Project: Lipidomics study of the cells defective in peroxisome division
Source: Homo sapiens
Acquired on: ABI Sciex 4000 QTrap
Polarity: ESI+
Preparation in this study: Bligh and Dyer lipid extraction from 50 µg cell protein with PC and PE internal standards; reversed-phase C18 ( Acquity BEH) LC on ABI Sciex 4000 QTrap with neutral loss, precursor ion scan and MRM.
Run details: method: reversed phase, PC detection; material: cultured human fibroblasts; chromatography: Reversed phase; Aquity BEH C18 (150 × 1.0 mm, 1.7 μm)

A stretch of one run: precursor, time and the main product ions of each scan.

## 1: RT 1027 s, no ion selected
strong (>30%): 917.90

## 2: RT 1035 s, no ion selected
strong (>30%): 736.80

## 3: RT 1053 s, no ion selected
strong (>30%): 524.80 524.50

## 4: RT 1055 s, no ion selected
strong (>30%): 675.80

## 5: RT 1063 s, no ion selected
strong (>30%): 652.10

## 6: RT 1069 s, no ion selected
strong (>30%): 525.80 618.40

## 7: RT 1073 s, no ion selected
strong (>30%): 524.90 525.50

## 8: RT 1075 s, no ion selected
strong (>30%): 524.80

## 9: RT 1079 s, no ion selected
strong (>30%): 524.70 524.90

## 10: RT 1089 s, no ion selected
strong (>30%): 662.60 524.60 624.30

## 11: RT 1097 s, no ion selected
strong (>30%): 524.20

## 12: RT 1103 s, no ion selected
strong (>30%): 524.90
